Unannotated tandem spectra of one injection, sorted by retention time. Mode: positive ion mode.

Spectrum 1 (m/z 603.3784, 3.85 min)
strong (>30%): 215.1264
medium (5-30%): 89.0588 133.0840 216.1297 259.1527 303.1782 567.3350 585.3414 585.3628 603.3788

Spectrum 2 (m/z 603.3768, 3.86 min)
strong (>30%): 215.1273 603.3746
medium (5-30%): 89.0590 216.1298 259.1482 303.1779 567.3370 585.3468 586.3542 601.3472

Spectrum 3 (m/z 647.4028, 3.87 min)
strong (>30%): 215.1262
medium (5-30%): 87.0442 89.0576 133.0845 216.1278 259.1567 303.1760 611.3610 629.3850 647.4101

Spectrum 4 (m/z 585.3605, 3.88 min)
strong (>30%): 89.0585 133.0861 155.0958 177.1091 199.1292 215.1283 265.1608
medium (5-30%): 124.0785 184.0979 221.1374

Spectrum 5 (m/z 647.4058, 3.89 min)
strong (>30%): 215.1269 647.4047
medium (5-30%): 133.0849 216.1329 259.1537 303.1793 347.2068 611.3650 612.3616 629.3770

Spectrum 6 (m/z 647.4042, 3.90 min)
strong (>30%): 215.1258
medium (5-30%): 89.0583 133.0848 216.1281 259.1536 347.2094 611.3694 612.3655 629.3766 647.4101

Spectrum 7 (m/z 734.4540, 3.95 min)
strong (>30%): 215.1281 734.4573
medium (5-30%): 89.0629 133.0839 197.1195 216.1305 303.1727 391.2249 699.4151 717.4166

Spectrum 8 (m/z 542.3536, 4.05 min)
strong (>30%): 199.1313 542.3599
medium (5-30%): 89.0640 133.0869 177.1107 200.1351 276.1578 419.2755 495.2149 507.3328

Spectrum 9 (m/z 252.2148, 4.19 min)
strong (>30%): 85.1014 151.0948 235.1917
medium (5-30%): 89.0613 129.1231 133.0838 135.1092 173.1532 207.0656 236.1922

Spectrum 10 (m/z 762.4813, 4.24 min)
strong (>30%): 199.1312
medium (5-30%): 79.0538 177.0529 200.1400 413.2403 648.2084 668.1572 709.1519 744.9475 762.4855

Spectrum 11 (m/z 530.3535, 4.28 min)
strong (>30%): 143.1055 530.3572
medium (5-30%): 89.0598 131.0839 177.1109 275.1849 503.3047 513.3361 514.3256 514.3635

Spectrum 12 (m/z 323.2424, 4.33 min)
strong (>30%): 85.0996 89.0598 129.1247 133.0852 239.1465 323.2396
medium (5-30%): 107.0713 173.1510 174.1583 177.1114

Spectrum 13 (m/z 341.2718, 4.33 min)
strong (>30%): 89.0585 323.2412
medium (5-30%): 85.1002 129.1261 133.0847 173.1521 177.1108 239.1501 324.2425
weak (<5%): 325.2453

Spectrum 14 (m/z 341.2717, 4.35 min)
strong (>30%): 323.2422
medium (5-30%): 89.0592 124.0392 129.1263 133.0846 173.1489 177.1100 217.1756 239.1497 324.2459

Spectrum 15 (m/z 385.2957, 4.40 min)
strong (>30%): 89.0597 133.0847 367.2688 368.2714
medium (5-30%): 85.1031 173.1527 177.1104 283.1778 369.2778 385.2998

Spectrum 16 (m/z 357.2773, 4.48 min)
strong (>30%): 357.2811
medium (5-30%): 81.0680 135.1114 149.1344 159.1162 161.1321 163.1492 175.1466 261.1882 322.2596

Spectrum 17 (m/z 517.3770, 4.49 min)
strong (>30%): 89.0585 499.3469 517.3804
medium (5-30%): 85.1026 129.1284 133.0836 173.1523 177.1114 217.1796 500.3499

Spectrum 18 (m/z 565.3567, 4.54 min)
strong (>30%): 565.3560
medium (5-30%): 87.0412 133.0841 207.1199 238.1627 260.1897 261.1096 524.1014 562.4103 562.4813

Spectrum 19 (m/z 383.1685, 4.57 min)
strong (>30%): 365.3141 383.1680
medium (5-30%): 79.0549 86.0951 177.1214 263.1217 323.1381 338.7811 366.3087 381.1763

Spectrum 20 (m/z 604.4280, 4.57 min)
strong (>30%): 604.4307
medium (5-30%): 85.0986 89.0606 133.0861 149.0947 177.1128 237.0307 497.2884 587.3943 588.3994

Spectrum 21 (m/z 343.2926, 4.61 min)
strong (>30%): 124.0380 240.2301
medium (5-30%): 105.0322 106.0257 128.0622 171.1244 184.1730 241.2390 297.1707 299.0361

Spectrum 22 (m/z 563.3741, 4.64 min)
strong (>30%): 563.3799
medium (5-30%): 89.0581 107.0480 221.1287 292.9893 337.6797 434.9953 492.7020 561.1713 561.3237

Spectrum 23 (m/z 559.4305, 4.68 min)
strong (>30%): 115.0734 117.0894 120.1029 175.1308 233.1730 291.2105 541.4046 542.3971 559.4269
medium (5-30%): 499.6857

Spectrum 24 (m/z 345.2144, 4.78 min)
strong (>30%): 343.2078
medium (5-30%): 345.2098
weak (<5%): 167.1058 206.0655 207.0808 219.0747 240.2118 284.2087 326.2708 328.9309

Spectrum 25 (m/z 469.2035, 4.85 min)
strong (>30%): 469.2073
medium (5-30%): 79.0534 97.0245 147.1141 148.1130 219.0099 249.0320 303.0949 433.2005 467.2216

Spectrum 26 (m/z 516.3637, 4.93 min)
strong (>30%): 171.1370 514.3593
medium (5-30%): 133.0850 172.1406 497.3325 498.3340
weak (<5%): 89.0590 177.1114 303.2168 516.3646

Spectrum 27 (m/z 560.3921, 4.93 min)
strong (>30%): 171.1371 558.3846
medium (5-30%): 133.0858 172.1399 541.3591 542.3618
weak (<5%): 89.0585 177.1107 543.3632 560.3921

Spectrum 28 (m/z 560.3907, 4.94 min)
strong (>30%): 171.1372 558.3854
medium (5-30%): 133.0847 172.1403 541.3586 542.3603
weak (<5%): 89.0594 177.1115 543.3616 560.3920

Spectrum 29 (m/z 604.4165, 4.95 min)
strong (>30%): 171.1371 602.4114
medium (5-30%): 89.0592 133.0847 172.1410 585.3835
weak (<5%): 127.1117 177.1108 586.3868 604.4169

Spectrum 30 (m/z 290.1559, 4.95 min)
strong (>30%): 171.1382 172.1395 290.1599
medium (5-30%): 189.0487 196.0724 205.0886 227.1035 277.0937 288.1660 288.2902

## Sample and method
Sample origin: Homo sapiens
Instrument: maXis impact HD
Material: stool (fecal swab)
Method: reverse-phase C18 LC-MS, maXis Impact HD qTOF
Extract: 90% ethanol-water
Study: American Gut Phase 1 - Metabolomics
MassIVE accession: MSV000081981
